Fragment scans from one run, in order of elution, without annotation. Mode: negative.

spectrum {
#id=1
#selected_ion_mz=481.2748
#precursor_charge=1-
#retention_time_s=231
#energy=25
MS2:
(142.1386, 7)
(276.9223, 9)
(301.9269, 18)
(335.3080, 33)
(344.7578, 9)
(367.2998, 11)
(379.2988, 100)
(413.2864, 33)
(435.2692, 17)
}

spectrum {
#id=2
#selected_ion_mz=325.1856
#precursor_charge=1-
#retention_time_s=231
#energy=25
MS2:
(102.9837, 4)
(116.9172, 5)
(126.9041, 8)
(144.9592, 5)
(146.9611, 8)
(174.9561, 15)
(180.8533, 5)
(188.9502, 6)
(188.9918, 5)
(189.0076, 24)
(228.8420, 6)
(229.0336, 5)
(325.1850, 100)
}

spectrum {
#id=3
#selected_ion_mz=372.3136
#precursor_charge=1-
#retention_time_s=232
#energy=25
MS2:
(103.9195, 4)
(174.9559, 100)
(235.9261, 7)
(301.9161, 4)
(304.9150, 52)
}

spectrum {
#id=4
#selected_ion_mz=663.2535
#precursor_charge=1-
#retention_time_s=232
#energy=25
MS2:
(86.9721, 9)
(95.9979, 10)
(112.9851, 15)
(174.9563, 32)
(213.9850, 15)
(214.0077, 16)
(301.9233, 31)
(382.9630, 10)
(408.9170, 9)
(465.3085, 21)
(595.2655, 100)
(606.0778, 10)
(648.5468, 11)
}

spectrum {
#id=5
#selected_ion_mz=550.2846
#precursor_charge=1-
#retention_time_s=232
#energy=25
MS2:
(84.9157, 9)
(84.9309, 10)
(96.9594, 11)
(100.9400, 9)
(175.2152, 10)
(226.1403, 12)
(250.0862, 12)
(278.9152, 100)
(300.2190, 12)
(301.9167, 22)
(321.1788, 11)
(346.9044, 23)
(355.3951, 11)
(465.3069, 89)
(550.2875, 60)
}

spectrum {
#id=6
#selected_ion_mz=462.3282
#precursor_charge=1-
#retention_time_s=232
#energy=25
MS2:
(94.0936, 3)
(174.9559, 8)
(179.7811, 3)
(190.9285, 5)
(375.8913, 4)
(437.3503, 4)
(462.3280, 100)
}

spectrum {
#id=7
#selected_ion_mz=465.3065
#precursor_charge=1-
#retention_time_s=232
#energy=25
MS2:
(96.9593, 9)
(465.3063, 100)
}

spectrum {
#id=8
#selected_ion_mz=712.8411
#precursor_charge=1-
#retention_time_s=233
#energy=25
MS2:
(99.9107, 10)
(112.9850, 17)
(174.9555, 18)
(215.2474, 20)
(215.2683, 14)
(301.9186, 17)
(304.9153, 100)
(315.0393, 13)
(372.9052, 28)
}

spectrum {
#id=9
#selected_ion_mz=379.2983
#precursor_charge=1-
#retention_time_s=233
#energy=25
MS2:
(111.0562, 1)
(146.9610, 5)
(174.9560, 100)
(175.9591, 2)
(242.9441, 15)
(282.8861, 1)
(301.9142, 2)
(310.8728, 2)
(311.1714, 1)
(335.3082, 11)
(374.8381, 1)
(379.2969, 6)
}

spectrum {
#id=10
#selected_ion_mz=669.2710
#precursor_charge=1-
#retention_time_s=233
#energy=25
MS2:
(112.9850, 20)
(174.9553, 25)
(215.1875, 24)
(215.2043, 17)
(227.0514, 15)
(252.7513, 16)
(301.9206, 31)
(361.0256, 14)
(374.7081, 14)
(377.0375, 16)
(418.8822, 16)
(465.3084, 100)
(473.7684, 19)
(533.2958, 35)
}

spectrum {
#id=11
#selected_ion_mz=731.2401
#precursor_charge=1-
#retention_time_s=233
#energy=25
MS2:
(112.9851, 35)
(174.9565, 56)
(228.1595, 34)
(420.2962, 27)
(591.1126, 30)
(595.2641, 100)
}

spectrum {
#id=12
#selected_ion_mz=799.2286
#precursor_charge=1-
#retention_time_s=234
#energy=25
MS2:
(112.9847, 46)
(174.9554, 51)
(215.0908, 100)
(311.1595, 42)
(553.7825, 38)
(655.3222, 47)
(760.6024, 37)
}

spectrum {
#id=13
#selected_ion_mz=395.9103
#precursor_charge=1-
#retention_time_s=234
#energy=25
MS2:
(80.8854, 11)
(141.1628, 9)
(174.9564, 15)
(191.9462, 100)
(259.9365, 10)
(301.9055, 13)
(301.9395, 18)
}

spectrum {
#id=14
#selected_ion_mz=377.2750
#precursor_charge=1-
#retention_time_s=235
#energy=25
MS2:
(104.9532, 93)
(107.9305, 42)
(174.9558, 81)
(214.8322, 100)
(240.9658, 51)
(301.9117, 82)
(304.0194, 46)
(304.0583, 50)
}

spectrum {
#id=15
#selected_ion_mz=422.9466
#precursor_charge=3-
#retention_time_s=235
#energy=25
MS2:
(89.7096, 16)
(133.9421, 20)
(165.8413, 17)
(168.0209, 17)
(174.9558, 19)
(201.5793, 21)
(208.0326, 18)
(217.9650, 22)
(218.9823, 100)
(266.4101, 17)
(286.9382, 28)
(286.9713, 27)
(293.6411, 18)
(355.1352, 17)
(356.6059, 18)
(919.6547, 20)
(1132.2003, 18)
(1208.8030, 19)
}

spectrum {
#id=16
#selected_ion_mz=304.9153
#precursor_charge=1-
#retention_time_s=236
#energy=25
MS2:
(146.9608, 17)
(174.9560, 100)
(248.9245, 1)
(276.9204, 1)
(304.9155, 3)
}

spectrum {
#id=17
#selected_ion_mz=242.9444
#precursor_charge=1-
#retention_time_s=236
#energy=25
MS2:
(146.9608, 27)
(148.9570, 2)
(174.9560, 100)
}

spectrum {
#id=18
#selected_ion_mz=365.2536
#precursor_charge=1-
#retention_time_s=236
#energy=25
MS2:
(78.0521, 3)
(103.9190, 4)
(123.9982, 100)
(125.0063, 4)
(160.9755, 7)
(166.9240, 5)
(174.9568, 6)
(216.9220, 4)
(280.9550, 3)
(363.1001, 4)
(365.2524, 19)
}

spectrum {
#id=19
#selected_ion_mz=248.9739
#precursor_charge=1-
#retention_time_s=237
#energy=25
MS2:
(112.9849, 98)
(136.9096, 2)
(136.9324, 1)
(154.9740, 1)
(180.9118, 13)
(180.9228, 9)
(180.9730, 4)
(198.9204, 1)
(220.9124, 1)
(248.9740, 100)
}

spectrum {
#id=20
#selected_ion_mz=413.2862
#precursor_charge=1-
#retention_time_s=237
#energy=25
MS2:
(111.0556, 8)
(170.1170, 7)
(177.9753, 5)
(213.8780, 20)
(264.9637, 9)
(276.9217, 11)
(301.9336, 13)
(319.7043, 6)
(335.3085, 55)
(367.2995, 16)
(368.9925, 7)
(379.2988, 100)
(413.2881, 11)
}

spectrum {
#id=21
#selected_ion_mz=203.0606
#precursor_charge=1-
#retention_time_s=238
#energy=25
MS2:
(114.9377, 6)
(115.9201, 2)
(118.9654, 8)
(146.9612, 2)
(156.9561, 1)
(156.9985, 7)
(158.9977, 6)
(161.0130, 100)
(175.0656, 2)
(184.8779, 1)
(184.9510, 2)
(201.0449, 2)
(203.0605, 22)
}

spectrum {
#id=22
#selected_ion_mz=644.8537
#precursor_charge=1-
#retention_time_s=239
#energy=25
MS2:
(174.9557, 15)
(215.0087, 13)
(301.9222, 14)
(304.9158, 100)
(372.9033, 12)
}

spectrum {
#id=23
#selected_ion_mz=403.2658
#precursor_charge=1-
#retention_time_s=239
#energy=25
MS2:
(112.9854, 9)
(154.9323, 5)
(156.8697, 4)
(192.9646, 5)
(198.9228, 7)
(403.2661, 100)
}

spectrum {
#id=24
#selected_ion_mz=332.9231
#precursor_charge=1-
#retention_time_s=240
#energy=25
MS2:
(78.0152, 7)
(112.9850, 100)
(174.9559, 23)
(180.9723, 8)
(196.8858, 8)
(216.0379, 11)
(264.9384, 9)
(265.1496, 17)
(301.9150, 9)
(301.9475, 7)
(307.0234, 9)
}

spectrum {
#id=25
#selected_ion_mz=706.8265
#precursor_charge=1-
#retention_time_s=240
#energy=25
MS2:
(112.9856, 40)
(174.9554, 21)
(301.9295, 37)
(304.9143, 100)
(434.8745, 79)
}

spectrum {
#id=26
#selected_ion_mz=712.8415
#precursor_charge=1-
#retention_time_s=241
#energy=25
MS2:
(112.9852, 17)
(174.9561, 19)
(301.9377, 21)
(304.9144, 100)
(372.9042, 27)
}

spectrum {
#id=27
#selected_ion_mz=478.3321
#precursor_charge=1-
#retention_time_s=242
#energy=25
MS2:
(196.0385, 20)
(205.9644, 6)
(206.9153, 8)
(274.9045, 25)
(281.2491, 6)
(295.9012, 5)
(457.4055, 6)
(478.3322, 100)
}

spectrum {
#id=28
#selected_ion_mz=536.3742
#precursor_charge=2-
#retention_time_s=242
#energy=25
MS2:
(78.2286, 9)
(94.2192, 10)
(112.9850, 20)
(180.9014, 10)
(224.0689, 13)
(224.4022, 9)
(294.1654, 11)
(301.9228, 13)
(311.2964, 100)
(320.1436, 10)
(332.8608, 20)
(381.5740, 10)
(400.8537, 21)
(536.3740, 62)
(809.3402, 10)
(924.7825, 11)
}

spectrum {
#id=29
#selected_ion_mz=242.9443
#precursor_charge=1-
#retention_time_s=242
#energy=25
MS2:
(146.9607, 26)
(148.9562, 2)
(174.9559, 100)
}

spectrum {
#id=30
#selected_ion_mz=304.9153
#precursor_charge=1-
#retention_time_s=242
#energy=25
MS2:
(146.9607, 16)
(174.9558, 100)
(248.9249, 1)
(276.9196, 1)
(304.9162, 4)
}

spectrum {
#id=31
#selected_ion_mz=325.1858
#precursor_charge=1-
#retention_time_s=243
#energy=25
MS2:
(83.0950, 4)
(108.9236, 6)
(126.9044, 6)
(144.9427, 7)
(144.9584, 6)
(146.9610, 6)
(174.9554, 15)
(178.9482, 5)
(188.9494, 9)
(189.0075, 32)
(210.9514, 5)
(301.9279, 6)
(325.1847, 100)
}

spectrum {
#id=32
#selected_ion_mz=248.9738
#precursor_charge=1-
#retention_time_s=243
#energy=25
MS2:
(112.9849, 100)
(136.9093, 1)
(136.9316, 1)
(180.9118, 15)
(180.9234, 9)
(180.9724, 3)
(248.9740, 93)
}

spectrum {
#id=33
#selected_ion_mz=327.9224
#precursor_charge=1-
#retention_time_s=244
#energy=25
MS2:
(92.9341, 8)
(174.9558, 12)
(191.9465, 100)
(194.8074, 7)
(281.8553, 9)
(301.9196, 15)
}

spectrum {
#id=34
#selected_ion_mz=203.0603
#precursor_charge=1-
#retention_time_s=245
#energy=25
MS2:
(99.9252, 2)
(114.9375, 6)
(118.9656, 10)
(129.0032, 1)
(156.9547, 2)
(156.9991, 7)
(158.9978, 4)
(160.8917, 1)
(161.0129, 100)
(175.0656, 2)
(184.9500, 2)
(201.0445, 2)
(203.0605, 21)
}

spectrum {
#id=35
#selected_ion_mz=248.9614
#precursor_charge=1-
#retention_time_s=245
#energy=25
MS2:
(112.9849, 100)
(136.9098, 1)
(136.9318, 1)
(180.9121, 17)
(180.9236, 7)
(180.9725, 3)
(198.9236, 2)
}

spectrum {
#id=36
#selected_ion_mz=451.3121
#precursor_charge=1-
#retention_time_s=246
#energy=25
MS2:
(86.0902, 3)
(174.9560, 5)
(214.0917, 10)
(234.0306, 3)
(301.9335, 7)
(451.3116, 100)
}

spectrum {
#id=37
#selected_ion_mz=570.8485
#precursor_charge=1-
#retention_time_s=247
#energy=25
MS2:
(106.9583, 8)
(153.9155, 7)
(174.9566, 40)
(212.9290, 8)
(304.9152, 100)
(370.9448, 8)
(434.8737, 26)
}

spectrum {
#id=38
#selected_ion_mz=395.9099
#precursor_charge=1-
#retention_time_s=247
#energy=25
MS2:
(174.9561, 18)
(191.9468, 100)
(210.7684, 11)
(217.9591, 13)
(259.9329, 14)
(265.1131, 9)
}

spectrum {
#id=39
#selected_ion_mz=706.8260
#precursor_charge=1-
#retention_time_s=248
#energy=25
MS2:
(80.0724, 14)
(112.9852, 39)
(135.1497, 15)
(174.9552, 19)
(175.9441, 14)
(178.1564, 14)
(301.9288, 19)
(304.9154, 88)
(315.2408, 13)
(434.8743, 100)
}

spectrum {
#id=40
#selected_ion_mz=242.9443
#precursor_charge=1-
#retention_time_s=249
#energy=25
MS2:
(146.9608, 25)
(148.9568, 1)
(174.9559, 100)
}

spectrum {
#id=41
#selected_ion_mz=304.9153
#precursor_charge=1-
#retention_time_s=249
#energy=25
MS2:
(146.9608, 17)
(174.9559, 100)
(248.9248, 1)
(276.9204, 2)
(304.9145, 4)
}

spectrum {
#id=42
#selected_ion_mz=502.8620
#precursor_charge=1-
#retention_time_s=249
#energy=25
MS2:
(108.9717, 8)
(174.9557, 65)
(301.9344, 14)
(304.9143, 100)
(434.8749, 15)
}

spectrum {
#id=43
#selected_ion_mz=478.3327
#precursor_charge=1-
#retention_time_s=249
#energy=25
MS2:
(112.9847, 11)
(196.0380, 25)
(206.9164, 13)
(216.0516, 15)
(230.7876, 9)
(274.9048, 38)
(282.7119, 8)
(301.9381, 9)
(342.8938, 18)
(478.3316, 100)
}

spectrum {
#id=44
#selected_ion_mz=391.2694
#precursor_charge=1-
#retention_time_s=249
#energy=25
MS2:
(102.9567, 8)
(112.9848, 12)
(123.9983, 100)
(134.9174, 7)
(174.9562, 38)
(186.9290, 20)
(254.9239, 40)
(301.9150, 16)
(301.9511, 10)
(331.3495, 9)
}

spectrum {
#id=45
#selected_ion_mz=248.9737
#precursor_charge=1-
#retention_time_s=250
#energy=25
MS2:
(112.9849, 100)
(136.9094, 2)
(136.9316, 1)
(180.9120, 14)
(180.9235, 9)
(180.9718, 3)
(198.9231, 1)
(215.8961, 1)
(248.9740, 77)
}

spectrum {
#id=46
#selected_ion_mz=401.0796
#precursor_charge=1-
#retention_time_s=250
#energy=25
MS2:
(110.0529, 12)
(112.9851, 100)
(136.8177, 11)
(152.8067, 11)
(174.9567, 13)
(180.9727, 18)
(196.8858, 15)
(215.0401, 27)
(248.9068, 15)
(264.8759, 24)
(264.9379, 19)
(301.9365, 20)
(313.0994, 25)
(331.1096, 64)
(357.0884, 43)
}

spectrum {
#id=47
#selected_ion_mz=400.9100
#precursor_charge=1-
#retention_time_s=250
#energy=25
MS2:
(112.9851, 100)
(174.9560, 23)
(180.9719, 16)
(209.9464, 17)
(244.7525, 15)
(248.9072, 27)
(260.9876, 16)
(264.8741, 28)
(264.9374, 33)
(296.8938, 15)
(301.9311, 27)
(313.1010, 17)
(331.1099, 67)
(333.0009, 18)
(336.8146, 22)
(357.0903, 58)
}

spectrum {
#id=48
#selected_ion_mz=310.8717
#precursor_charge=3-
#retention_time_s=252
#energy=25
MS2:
(146.9607, 3)
(174.9559, 100)
(223.0394, 1)
(242.9441, 9)
(267.0308, 1)
(282.8799, 3)
(310.8762, 2)
}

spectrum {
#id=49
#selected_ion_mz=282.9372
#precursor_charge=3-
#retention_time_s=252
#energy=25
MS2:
(78.9576, 13)
(83.9042, 11)
(97.3456, 10)
(146.9609, 100)
(152.9781, 20)
(162.2317, 10)
(214.9493, 28)
(217.1262, 12)
(231.7354, 13)
(271.1072, 11)
(664.3425, 14)
(802.8644, 13)
}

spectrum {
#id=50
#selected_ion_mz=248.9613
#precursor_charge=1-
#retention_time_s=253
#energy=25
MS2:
(112.9849, 100)
(136.9094, 2)
(136.9314, 2)
(152.9176, 1)
(180.9121, 15)
(180.9236, 9)
(180.9731, 3)
(198.9220, 1)
(220.9129, 1)
}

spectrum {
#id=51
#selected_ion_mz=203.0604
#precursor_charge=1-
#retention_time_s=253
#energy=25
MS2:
(99.9253, 2)
(108.1102, 1)
(113.0604, 2)
(114.9379, 8)
(115.9203, 2)
(118.9658, 10)
(129.0031, 2)
(146.9606, 2)
(156.9550, 3)
(156.9994, 8)
(158.9978, 4)
(161.0129, 100)
(175.0652, 2)
(175.9419, 2)
(184.9514, 2)
(189.0085, 1)
(201.0451, 2)
(203.0604, 21)
}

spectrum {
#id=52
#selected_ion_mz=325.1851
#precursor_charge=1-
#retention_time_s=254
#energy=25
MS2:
(115.1400, 5)
(126.9042, 8)
(144.9418, 7)
(145.9410, 6)
(146.9606, 8)
(174.9559, 11)
(188.9491, 5)
(189.0085, 26)
(200.7720, 5)
(210.9508, 4)
(215.1469, 7)
(215.1664, 7)
(301.9080, 5)
(301.9415, 5)
(325.1849, 100)
}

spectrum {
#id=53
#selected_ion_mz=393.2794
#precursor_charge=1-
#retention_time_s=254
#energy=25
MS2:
(174.9568, 75)
(188.9324, 74)
(189.0087, 63)
(217.1334, 99)
(301.9226, 71)
(349.1441, 100)
(390.7296, 61)
}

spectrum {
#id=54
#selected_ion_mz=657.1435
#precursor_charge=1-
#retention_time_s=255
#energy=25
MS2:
(174.9564, 82)
(214.2237, 43)
(242.9455, 16)
(281.0309, 15)
(301.9044, 16)
(301.9380, 29)
(320.7587, 16)
(385.1944, 100)
(397.2515, 15)
(423.2136, 14)
(453.1809, 20)
(521.1114, 17)
(580.9617, 15)
}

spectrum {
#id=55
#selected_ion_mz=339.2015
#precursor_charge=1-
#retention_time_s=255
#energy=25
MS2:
(158.9280, 7)
(209.9592, 5)
(217.9634, 8)
(253.1337, 7)
(285.0951, 6)
(292.9150, 6)
(339.2013, 100)
}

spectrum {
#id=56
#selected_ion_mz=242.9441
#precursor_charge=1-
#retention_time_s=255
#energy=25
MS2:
(146.9608, 27)
(148.9562, 2)
(174.9559, 100)
}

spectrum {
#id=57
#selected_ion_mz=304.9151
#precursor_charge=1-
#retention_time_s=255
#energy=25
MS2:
(146.9608, 16)
(174.9560, 100)
(248.9251, 1)
(276.9198, 1)
(304.9155, 4)
}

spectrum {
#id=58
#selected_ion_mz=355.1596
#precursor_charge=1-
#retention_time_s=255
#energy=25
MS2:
(76.0405, 2)
(99.1001, 1)
(99.9252, 8)
(100.9326, 2)
(115.9201, 8)
(116.9279, 33)
(215.1932, 3)
(218.9497, 3)
(218.9830, 15)
(343.1585, 4)
(355.1598, 100)
}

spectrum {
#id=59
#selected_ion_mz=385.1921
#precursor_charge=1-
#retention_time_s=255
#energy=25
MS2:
(112.9850, 49)
(164.9260, 1)
(180.8996, 2)
(180.9728, 9)
(209.7716, 1)
(215.2030, 2)
(248.9067, 12)
(248.9614, 4)
(255.2317, 2)
(278.7383, 1)
(301.9381, 1)
(316.8945, 2)
(350.1122, 1)
(355.1827, 5)
(357.1980, 10)
(359.1862, 2)
(385.1925, 100)
}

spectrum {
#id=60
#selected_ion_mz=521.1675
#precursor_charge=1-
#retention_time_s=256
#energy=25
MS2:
(79.9035, 4)
(112.9848, 36)
(174.9558, 61)
(180.9728, 13)
(242.9456, 6)
(248.9004, 10)
(248.9608, 13)
(301.9253, 11)
(385.1923, 100)
}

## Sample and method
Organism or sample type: Homo sapiens
Instrument: ABI Sciex 6600 TripleTOF
Material: Cultured cells
Strain: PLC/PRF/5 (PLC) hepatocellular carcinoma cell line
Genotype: wild type
Run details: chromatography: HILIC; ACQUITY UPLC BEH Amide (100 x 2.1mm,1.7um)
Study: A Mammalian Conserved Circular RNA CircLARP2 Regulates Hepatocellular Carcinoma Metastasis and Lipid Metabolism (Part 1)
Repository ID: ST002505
